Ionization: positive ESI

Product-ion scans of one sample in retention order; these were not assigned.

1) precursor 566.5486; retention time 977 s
high (over 30%): 276.2692	530.4920	548.5051
mid (5 to 30%): 108.0821	147.1150	259.2398	272.2605	276.2933	277.2755	294.2791	518.4941	531.4969	549.5095	549.5230

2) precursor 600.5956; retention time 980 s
high (over 30%): 264.2692	282.2795	300.2930	582.5493
mid (5 to 30%): 252.2682	252.2843	265.2547	283.2693	283.2734	283.2828	564.5278	564.5531	583.5575	584.5489

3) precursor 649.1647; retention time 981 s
high (over 30%): 161.1299	171.1156	337.2672	615.4995	615.5273	616.5184	649.1588
mid (5 to 30%): 131.0846	137.0913	205.0706	211.0896	285.1974	397.1623	646.9639

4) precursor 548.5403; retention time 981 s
high (over 30%): 193.0143	276.2729	298.3447	305.1329	305.1480
mid (5 to 30%): 255.2282	272.2579	277.2612	323.1430	349.0155	368.3116	530.4957	546.3538	546.7355

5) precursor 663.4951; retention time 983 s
high (over 30%): 87.0434	175.1325	235.1808	278.2038	291.2186	395.2598	439.1910	439.2062	439.2191	439.3330	495.2591	495.2822	496.2661	497.2850

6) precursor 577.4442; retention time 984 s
high (over 30%): 87.0431	117.0891	157.1221	175.1308	203.1329	207.0248	218.1481	233.1752	237.1171	273.2065	284.7050	291.2125	314.2298	493.3351

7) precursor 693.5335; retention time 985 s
high (over 30%): 87.0461	115.0809	117.0907
mid (5 to 30%): 157.1256	175.1358	284.7082	308.2478	319.2191	322.7313	328.7571	395.2609	415.8246	429.8065	477.2218

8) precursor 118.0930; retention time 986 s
high (over 30%): 83.0945	86.0969	100.1190	118.0959
mid (5 to 30%): 85.9244	90.0844

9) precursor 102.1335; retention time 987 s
high (over 30%): 75.0733	84.0798	86.0607	99.9368	100.0792
mid (5 to 30%): 95.0534

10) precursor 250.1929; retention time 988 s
high (over 30%): 196.9698	241.9874
mid (5 to 30%): 121.0976	135.0560	151.0711	152.0586	165.9951	166.9373	167.9470	179.1528	191.0689	216.9191	221.1398	248.2337

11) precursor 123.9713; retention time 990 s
high (over 30%): 122.0994
mid (5 to 30%): 75.8766	79.0534	83.0541	92.0507	95.0638	96.0455	100.9478	104.9378	105.0759	107.0592	121.0959

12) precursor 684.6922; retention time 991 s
high (over 30%): 239.0943	282.2785	283.2817	310.3125	359.0293	429.0868	666.6415
mid (5 to 30%): 167.0565	264.2700	285.0119	299.0594	300.2863	355.0736	666.6202

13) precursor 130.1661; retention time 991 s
high (over 30%): 102.9495	121.9576	121.9693
mid (5 to 30%): 87.0720	98.9339	103.0458	120.9628

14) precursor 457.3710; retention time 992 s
high (over 30%): 233.0903	345.2129
mid (5 to 30%): 165.0923	234.1002	251.1000	346.2170	346.2581	357.1360	363.2148	363.2312	386.2459	389.0935	413.2794	443.1809

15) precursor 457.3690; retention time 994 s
high (over 30%): 233.0916	345.2113	345.2238
mid (5 to 30%): 177.0913	251.1014	274.1170	289.2289	363.2245	373.1234	375.1505	413.2626	414.2631	414.2777	415.2955

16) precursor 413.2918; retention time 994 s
high (over 30%): 301.1427
mid (5 to 30%): 96.0905	133.0849	162.0954	173.0928	189.0148	212.0207	288.2119	319.1470	357.1453	358.1591	375.1280	411.3123	411.3558

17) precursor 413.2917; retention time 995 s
high (over 30%): 301.1371	413.2976
mid (5 to 30%): 123.0793	189.0153	271.1578	302.1454	302.1818	303.1438	319.1493	345.0902	396.3055
low (up to 5%): 278.0276	369.2203	371.1642

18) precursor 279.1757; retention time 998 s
high (over 30%): 149.0227	173.0487	201.0475	219.0551
mid (5 to 30%): 95.0044	121.0282	128.0633	141.0661	149.0494	150.0251	154.0777	179.0565	183.0318	220.0569

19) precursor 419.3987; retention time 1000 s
high (over 30%): 385.0710	417.1074
mid (5 to 30%): 142.9422	180.0534	250.1718	267.0900	283.1510	295.0901	299.2914	341.2644	345.0879	357.1563	367.0703	403.0875

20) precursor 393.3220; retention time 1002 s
high (over 30%): 149.0231
mid (5 to 30%): 113.1304	117.0906	150.0263	167.0322	183.2110	195.1258	241.2527
low (up to 5%): 85.1030	127.1464

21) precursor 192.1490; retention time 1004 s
high (over 30%): 105.0704	133.0651	135.0434
mid (5 to 30%): 89.0385	90.0475	106.0668	106.0750	107.0462	108.0546	108.9027	133.0770	134.0633	135.0617	190.1571

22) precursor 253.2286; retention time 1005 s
high (over 30%): 94.0338	105.0743	133.0426	135.9755	165.1107	175.1431	177.0587	192.0392	194.1217	196.9731	209.1130	221.0874	222.1289	251.1340

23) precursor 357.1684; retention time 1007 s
high (over 30%): 355.1528
mid (5 to 30%): 107.9655	123.0901	142.9366	142.9590	157.1002	175.1289	206.0714	251.0370	325.2084	327.0588	327.8113	340.3275	355.2896

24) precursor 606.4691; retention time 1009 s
high (over 30%): 87.0449	203.1252	284.7103	285.0108	285.2071	299.0580	299.0642	303.0160	355.0684	357.1461
mid (5 to 30%): 156.1060	175.1320	355.1491	395.2677

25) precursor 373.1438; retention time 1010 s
high (over 30%): 107.0724	357.1575	371.1713
mid (5 to 30%): 133.0991	166.1273	195.0805	215.1012	238.9212	242.9011	254.2171	303.1544	337.1452	337.9243	355.1524

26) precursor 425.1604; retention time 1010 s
high (over 30%): 357.1453
mid (5 to 30%): 355.1628	357.1755	358.1510	359.1569	375.1554

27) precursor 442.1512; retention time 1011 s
high (over 30%): 357.1495	373.1220
mid (5 to 30%): 107.9651	357.1777	357.1926	358.1515	359.1419	373.1549	374.1260	375.1525	375.1631	398.1722
low (up to 5%): 425.3062

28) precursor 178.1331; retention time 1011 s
high (over 30%): 91.0542	119.0484	178.1338
mid (5 to 30%): 95.0982	103.0536	107.9671	134.1041	138.1279	159.1291	161.0699	176.1534
low (up to 5%): 107.0988	108.9076	149.9517

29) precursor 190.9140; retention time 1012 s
high (over 30%): 105.0695	133.0651
mid (5 to 30%): 89.0378	90.0444	122.0366	134.0684
low (up to 5%): 77.0379	103.0527

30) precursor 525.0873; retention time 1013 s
high (over 30%): 357.1457
mid (5 to 30%): 190.9056	357.1866	358.1563	375.1570	389.0933	398.1786	522.6066
low (up to 5%): 327.2002	373.1184	458.1024
